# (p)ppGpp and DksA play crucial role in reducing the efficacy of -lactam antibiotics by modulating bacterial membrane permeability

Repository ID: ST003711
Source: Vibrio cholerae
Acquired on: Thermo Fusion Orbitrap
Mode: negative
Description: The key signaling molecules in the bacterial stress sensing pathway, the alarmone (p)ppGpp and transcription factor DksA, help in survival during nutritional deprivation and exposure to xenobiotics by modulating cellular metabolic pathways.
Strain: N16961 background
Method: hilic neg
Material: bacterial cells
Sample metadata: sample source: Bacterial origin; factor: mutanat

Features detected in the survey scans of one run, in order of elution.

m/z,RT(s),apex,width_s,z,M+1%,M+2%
159.103,79,2.1e4,9,-,-,-
173.118,79,2.0e4,12,-,-,-
161.082,79,1.9e4,7,-,-,-
187.098,79,1.9e4,9,-,-,-
127.040,79,1.8e4,14,-,-,-
215.093,79,1.6e4,9,-,-,-
190.018,79,1.6e4,5,-,-,-
273.135,79,1.5e4,9,-,-,-
74.025,79,1.5e4,7,-,-,-
203.056,79,1.4e4,5,-,-,-
151.043,79,1.4e4,7,-,-,-
196.062,79,1.4e4,9,-,-,-
760.410,79,1.4e4,7,-,-,-
171.066,79,1.3e4,7,-,-,-
143.035,79,1.2e4,25,-,-,-
85.029,79,1.1e4,16,-,-,-
173.082,79,1.1e4,7,-,-,-
141.997,79,1.1e4,16,-,-,-
124.040,79,9.1e3,27,-,-,-
123.056,79,8.2e3,12,-,-,-
145.014,81,3.5e4,7,-,-,-
80.917,81,3.5e4,7,-,-,-
157.050,81,3.3e4,9,-,-,-
224.166,81,3.1e4,7,-,-,-
526.211,81,2.4e4,7,-,-,-
208.029,81,2.2e4,9,-,-,-
100.004,81,1.4e4,9,-,-,-
526.193,81,1.2e4,7,-,-,-
72.993,81,1.1e4,11,-,-,-
123.902,81,5.7e3,28,-,-,-
314.209,83,3.0e4,11,-,-,-
500.658,83,2.6e4,7,-,-,-
75.009,83,2.2e4,23,-,-,-
381.251,83,2.1e4,11,-,-,-
624.435,83,2.1e4,7,-,-,-
328.224,83,2.0e4,11,-,-,-
397.228,83,1.6e4,5,-,-,-
103.004,83,1.1e4,16,-,-,-
307.085,83,1.0e4,7,-,-,-
236.971,83,9.1e3,20,-,-,-
227.005,83,6.5e3,25,-,-,-
232.975,85,4.9e4,16,1,11,49
143.915,85,3.0e4,12,-,-,-
117.056,85,2.7e4,16,-,-,-
202.987,85,2.5e4,18,-,-,-
201.026,85,2.3e4,14,-,-,-
375.219,85,1.7e4,12,-,-,-
313.177,85,1.6e4,11,-,-,-
231.950,85,1.5e4,11,-,-,-
190.054,85,1.3e4,9,-,-,-
158.995,85,1.1e4,27,-,-,-
314.731,85,1.0e4,11,-,-,-
116.072,85,8.3e3,35,-,-,-
135.902,85,8.0e3,11,-,-,-
171.947,85,6.1e3,9,-,-,-
225.161,86,5.8e4,12,1,14,-
134.047,86,5.8e4,20,-,-,-
296.082,86,4.2e4,14,-,-,-
456.181,86,2.6e4,14,-,-,-
160.941,86,2.5e4,11,-,-,-
262.036,86,1.9e4,12,-,-,-
569.265,86,1.8e4,14,-,-,-
306.159,86,1.2e4,19,-,-,-
184.986,86,1.1e4,9,-,-,-
218.960,86,9.9e3,12,-,-,-
324.914,86,7.2e3,9,-,-,-
240.798,86,6.9e3,11,-,-,-
312.734,86,6.7e3,11,-,-,-
254.968,86,6.2e3,9,-,-,-
211.134,86,5.1e3,9,-,-,-
176.039,88,5.4e4,27,-,-,-
174.023,88,3.8e4,19,-,-,-
133.050,88,3.6e4,12,-,-,-
342.088,88,3.0e4,14,-,-,-
247.956,88,2.1e4,12,-,-,-
134.943,88,1.8e4,44,-,-,-
112.988,88,1.4e4,30,-,-,-
119.017,88,1.4e4,30,-,-,-
268.167,88,1.2e4,14,-,-,-
231.982,88,9.5e3,9,-,-,-
288.157,88,9.1e3,14,-,-,-
143.978,88,9.0e3,28,-,-,-
257.984,88,8.3e3,7,-,-,-
187.010,88,6.9e3,9,-,-,-
458.171,88,6.6e3,7,-,-,-
298.757,88,6.3e3,9,-,-,-
382.886,88,5.8e3,23,-,-,-
132.946,90,5.1e4,25,-,-,-
162.078,90,4.7e4,14,-,-,-
340.126,90,2.9e4,14,-,-,-
229.989,90,2.6e4,9,-,-,-
120.928,90,2.4e4,14,-,-,-
294.121,90,2.0e4,12,-,-,-
116.972,90,1.9e4,25,-,-,-
179.038,90,1.8e4,21,-,-,-
93.034,90,1.8e4,16,-,-,-
229.953,90,1.5e4,7,-,-,-
314.885,90,1.1e4,11,-,-,-
300.869,90,1.0e4,11,-,-,-
170.970,90,9.1e3,11,-,-,-
88.040,90,7.4e3,23,-,-,-
376.799,90,7.1e3,7,-,-,-
316.728,90,6.9e3,7,-,-,-
192.959,90,6.8e3,19,-,-,-
118.969,90,6.7e3,12,-,-,-
240.952,90,6.2e3,11,-,-,-
118.931,92,5.9e4,16,-,-,-
317.099,92,5.1e4,11,-,-,-
303.084,92,2.7e4,9,-,-,-
147.030,92,2.4e4,14,-,-,-
102.957,92,1.8e4,12,-,-,-
257.078,92,1.8e4,11,-,-,-
109.041,92,1.2e4,43,-,-,-
130.087,92,1.0e4,41,-,-,-
282.809,92,9.6e3,9,-,-,-
167.877,92,6.8e3,12,-,-,-
248.973,92,6.3e3,21,-,-,-
356.742,92,5.7e3,7,-,-,-
259.816,93,4.9e4,7,-,-,-
155.002,93,4.3e4,39,-,-,-
138.056,93,2.9e4,12,-,-,-
87.045,93,2.7e4,27,-,-,-
118.918,93,2.3e4,21,-,-,-
119.947,93,2.3e4,16,-,-,-
320.074,93,1.9e4,11,-,-,-
99.926,93,1.6e4,37,-,-,-
359.716,93,8.1e3,7,-,-,-
121.944,93,7.4e3,12,-,-,-
108.022,93,6.1e3,25,-,-,-
482.559,95,5.8e4,9,-,-,-
155.866,95,5.8e4,9,-,-,-
96.970,95,4.7e4,19,-,-,-
318.720,95,4.5e4,9,-,-,-
480.562,95,4.4e4,9,-,-,-
484.557,95,4.1e4,9,-,-,-
556.492,95,3.7e4,9,-,-,-
314.726,95,3.6e4,9,-,-,-
242.790,95,3.4e4,9,-,-,-
466.585,95,3.1e4,7,-,-,-
410.624,95,3.1e4,9,-,-,-
404.632,95,3.0e4,9,-,-,-
117.929,95,2.8e4,19,-,-,-
464.588,95,2.5e4,7,-,-,-
390.656,95,2.5e4,9,-,-,-
554.495,95,2.5e4,9,-,-,-
558.489,95,2.5e4,9,-,-,-
540.518,95,2.4e4,7,-,-,-
240.793,95,2.4e4,9,-,-,-
392.653,95,2.1e4,9,-,-,-
468.583,95,2.0e4,9,-,-,-
241.083,95,2.0e4,12,-,-,-
630.425,95,2.0e4,11,-,-,-
244.787,95,1.9e4,9,-,-,-
538.521,95,1.8e4,11,-,-,-
486.554,95,1.8e4,11,-,-,-
201.802,95,1.7e4,11,-,-,-
542.515,95,1.7e4,7,-,-,-
98.967,95,1.7e4,19,-,-,-
706.355,95,1.6e4,11,-,-,-
320.718,95,1.6e4,9,-,-,-
614.451,95,1.6e4,9,-,-,-
478.565,95,1.5e4,9,-,-,-
114.934,95,1.4e4,14,-,-,-
704.357,95,1.3e4,12,-,-,-
708.352,95,1.3e4,9,-,-,-
690.381,95,1.3e4,11,-,-,-
688.384,95,1.3e4,11,-,-,-
616.448,95,1.2e4,9,-,-,-
634.419,95,1.2e4,9,-,-,-
106.041,95,1.1e4,39,-,-,-
154.869,95,1.1e4,11,-,-,-
201.040,95,1.1e4,25,-,-,-
628.428,95,1.1e4,7,-,-,-
157.908,95,9.5e3,7,-,-,-
692.378,95,9.2e3,9,-,-,-
612.454,95,9.1e3,11,-,-,-
213.880,95,8.7e3,7,-,-,-
301.104,95,8.5e3,12,-,-,-
344.219,95,7.8e3,21,-,-,-
118.927,95,7.7e3,14,-,-,-
380.889,95,7.3e3,18,-,-,-
552.498,95,6.9e3,9,-,-,-
764.313,95,6.7e3,9,-,-,-
986.111,95,6.6e3,9,-,-,-
257.240,95,4.9e3,19,-,-,-
336.692,97,5.4e4,9,-,-,-
132.900,97,4.2e4,12,-,-,-
166.835,97,3.6e4,12,-,-,-
241.119,97,3.5e4,11,-,-,-
137.892,97,3.1e4,16,-,-,-
170.997,97,3.0e4,12,-,-,-
262.759,97,2.5e4,9,-,-,-
231.045,97,1.9e4,11,-,-,-
192.034,97,1.8e4,9,-,-,-
220.029,97,1.6e4,12,-,-,-
560.487,97,1.5e4,11,-,-,-
166.860,97,1.5e4,12,-,-,-
168.858,97,1.4e4,18,-,-,-
182.046,97,1.4e4,12,-,-,-
338.689,97,1.4e4,7,-,-,-
158.847,97,1.4e4,14,-,-,-
168.832,97,1.4e4,12,-,-,-
161.842,97,1.3e4,11,-,-,-
412.621,97,1.2e4,9,-,-,-
702.360,97,1.2e4,11,-,-,-
208.062,97,9.8e3,21,-,-,-
261.128,97,9.8e3,9,-,-,-
221.971,97,9.7e3,11,-,-,-
232.083,97,9.1e3,12,-,-,-
186.041,97,8.8e3,7,-,-,-
138.890,97,8.7e3,11,-,-,-
116.004,97,8.3e3,28,-,-,-
780.287,97,7.8e3,12,-,-,-
188.056,97,6.8e3,9,-,-,-
91.030,97,6.6e3,27,-,-,-
159.030,97,6.6e3,12,-,-,-
350.185,97,6.3e3,14,-,-,-
326.188,97,6.1e3,21,-,-,-
435.269,97,4.9e3,14,-,-,-
194.906,99,6.1e4,7,-,-,-
115.921,99,5.6e4,9,-,-,-
222.968,99,3.5e4,12,-,-,-
208.935,99,2.8e4,7,-,-,-
186.828,99,2.8e4,11,-,-,-
128.892,99,2.6e4,16,-,-,-
130.889,99,2.6e4,18,-,-,-
166.837,99,2.1e4,12,-,-,-
166.984,99,2.0e4,25,-,-,-
96.922,99,1.8e4,21,-,-,-
300.193,99,1.6e4,14,-,-,-
100.933,99,1.5e4,12,-,-,-
329.153,99,1.4e4,48,-,-,-
94.981,99,1.4e4,21,-,-,-
330.204,99,1.4e4,16,-,-,-
160.844,99,1.3e4,16,-,-,-
144.923,99,1.3e4,7,-,-,-
210.932,99,1.2e4,12,-,-,-
336.170,99,1.1e4,16,-,-,-
135.971,99,1.0e4,21,-,-,-
295.016,99,9.5e3,16,-,-,-
185.057,99,9.0e3,12,-,-,-
132.886,99,8.9e3,16,-,-,-
159.845,99,8.7e3,7,-,-,-
227.104,99,8.5e3,23,-,-,-
275.117,99,7.9e3,21,-,-,-
267.021,99,7.7e3,7,-,-,-
312.172,99,7.5e3,35,-,-,-
178.843,99,6.8e3,7,-,-,-
215.023,99,6.5e3,11,-,-,-
346.928,99,5.9e3,23,-,-,-
264.055,99,5.7e3,9,-,-,-
158.939,101,5.9e4,23,-,-,-
99.009,101,4.6e4,30,-,-,-
112.897,101,4.1e4,46,-,-,-
146.867,101,3.2e4,19,-,-,-
144.870,101,2.8e4,30,-,-,-
202.960,101,1.4e4,14,-,-,-
148.864,101,1.1e4,20,-,-,-
130.957,101,9.6e3,50,-,-,-
159.939,101,9.1e3,12,-,-,-
294.179,101,7.5e3,19,-,-,-
173.004,101,5.6e3,25,-,-,-
310.082,101,5.5e3,7,-,-,-
111.033,102,9.5e3,12,-,-,-
279.233,102,7.6e3,28,-,-,-
185.022,102,5.4e3,14,-,-,-
704.306,104,8.0e3,16,-,-,-
112.017,106,3.8e4,16,-,-,-
846.315,106,1.3e4,30,-,-,-
248.174,106,6.8e3,28,-,-,-
182.023,108,3.7e4,18,-,-,-
148.994,108,2.9e4,18,-,-,-
202.028,108,2.3e4,12,-,-,-
844.237,108,1.0e4,34,-,-,-
114.894,108,9.8e3,43,-,-,-
505.967,108,8.8e3,20,-,-,-
185.155,108,6.6e3,25,-,-,-
192.053,108,6.1e3,7,-,-,-
308.236,109,1.8e4,11,-,-,-
842.985,109,1.5e4,30,-,-,-
168.067,109,1.2e4,20,-,-,-
842.320,109,1.0e4,12,-,-,-
948.746,109,9.7e3,21,-,-,-
390.217,109,8.4e3,25,-,-,-
184.020,111,1.4e4,16,-,-,-
841.740,111,9.9e3,32,-,-,-
146.046,111,7.8e3,11,-,-,-
265.041,113,3.7e4,21,-,-,-
840.337,113,8.6e3,20,-,-,-
339.948,113,8.2e3,11,-,-,-
847.646,113,8.1e3,12,-,-,-
702.309,115,1.8e4,25,-,-,-
161.905,115,1.3e4,35,-,-,-
227.067,115,1.1e4,16,-,-,-
986.991,115,9.8e3,28,-,-,-
504.636,115,5.7e3,14,-,-,-
844.983,117,1.8e4,32,-,-,-
700.978,117,1.5e4,32,-,-,-
703.640,117,1.2e4,32,-,-,-
870.679,117,1.0e4,23,-,-,-
660.663,118,2.4e4,21,-,-,-
449.174,118,2.1e4,41,-,-,-
381.488,118,1.8e4,20,-,-,-
642.330,118,1.7e4,25,-,-,-
844.317,118,1.6e4,34,-,-,-
843.652,118,1.6e4,34,-,-,-
841.335,118,1.6e4,23,-,-,-
642.995,118,1.4e4,21,-,-,-
163.902,118,1.4e4,35,-,-,-
768.667,118,1.4e4,21,-,-,-
842.739,118,1.3e4,34,1,73,-
845.649,118,1.3e4,30,-,-,-
702.975,118,1.2e4,32,-,-,-
264.048,118,1.1e4,16,-,-,-
949.745,118,9.4e3,30,2,99,-
586.664,118,9.2e3,14,-,-,-
607.660,118,8.6e3,20,-,-,-
518.655,118,8.4e3,14,-,-,-
473.454,118,8.2e3,9,-,-,-
666.974,118,6.1e3,21,-,-,-
943.015,120,3.1e4,20,-,-,-
835.510,120,3.0e4,18,-,-,-
500.988,120,2.1e4,21,-,-,-
786.335,120,2.1e4,18,-,-,-
802.671,120,1.9e4,23,-,-,-
675.003,120,1.6e4,20,-,-,-
890.511,120,1.6e4,14,-,-,-
463.655,120,1.5e4,21,-,-,-
384.483,120,1.4e4,23,-,-,-
878.259,120,1.2e4,20,-,-,-
589.326,120,1.0e4,9,-,-,-
487.494,120,9.7e3,11,-,-,-
218.903,120,9.4e3,34,-,-,-
697.330,122,3.8e4,20,-,-,-
767.335,122,2.5e4,23,-,-,-
982.012,122,2.3e4,27,-,-,-
445.987,122,1.9e4,21,-,-,-
764.673,122,1.9e4,21,-,-,-
444.656,122,1.7e4,21,-,-,-
166.975,122,1.7e4,28,-,-,-
550.662,122,1.7e4,20,-,-,-
732.665,122,1.5e4,12,-,-,-
513.996,122,1.4e4,21,1,50,-
462.324,122,1.3e4,23,-,-,-
700.312,122,1.0e4,30,-,-,-
804.002,122,9.9e3,21,-,-,-
981.014,122,9.8e3,14,-,-,-
661.995,122,9.7e3,23,-,-,-
505.302,122,8.0e3,20,-,-,-
986.326,122,7.6e3,25,-,-,-
662.661,122,7.4e3,14,-,-,-
694.002,124,5.7e4,25,1,22,97
301.983,124,5.5e4,23,-,-,-
498.991,124,5.3e4,21,-,-,-
836.509,124,4.0e4,20,-,-,-
354.986,124,3.9e4,21,-,-,-
835.344,124,3.7e4,23,1,37,-
407.989,124,3.6e4,21,-,-,-
783.672,124,3.3e4,20,-,-,-
980.680,124,3.3e4,23,-,-,-
552.660,124,3.0e4,18,-,-,-
677.000,124,2.9e4,23,-,-,-
331.480,124,2.9e4,21,-,-,-
302.981,124,2.9e4,18,-,-,-
516.658,124,2.6e4,20,3,48,-
677.665,124,2.5e4,23,-,-,-
640.999,124,2.5e4,12,-,-,-
785.669,124,2.4e4,18,-,-,-
782.341,124,2.3e4,20,-,-,-
357.982,124,2.2e4,21,-,-,-
246.982,124,2.2e4,21,-,-,-
490.490,124,2.2e4,21,-,-,-
640.333,124,2.0e4,12,-,-,-
658.001,124,1.9e4,25,-,-,-
299.986,124,1.9e4,21,-,-,-
216.906,124,1.8e4,37,-,-,-
491.488,124,1.7e4,21,-,-,-
300.984,124,1.5e4,20,-,-,-
365.247,124,1.5e4,32,-,-,-
945.261,124,1.5e4,11,-,-,-
443.990,124,1.4e4,21,-,-,-
728.006,124,1.4e4,18,-,-,-
515.327,124,1.4e4,18,-,-,-
438.485,124,1.4e4,16,-,-,-
694.334,124,1.3e4,16,-,-,-
931.262,124,1.3e4,25,2,101,-
943.347,124,1.3e4,18,-,-,-
606.994,124,1.2e4,16,-,-,-
492.487,124,1.2e4,12,-,-,-
514.661,124,1.2e4,23,3,62,-
984.009,124,1.1e4,12,-,-,-
496.328,124,1.1e4,27,-,-,-
945.344,124,1.1e4,18,-,-,-
483.320,124,1.1e4,21,-,-,-
405.992,124,1.1e4,18,-,-,-
622.000,124,1.0e4,11,-,-,-
643.661,124,1.0e4,18,-,-,-
447.319,124,1.0e4,14,-,-,-
821.671,124,9.2e3,14,-,-,-
426.323,124,9.0e3,14,-,-,-
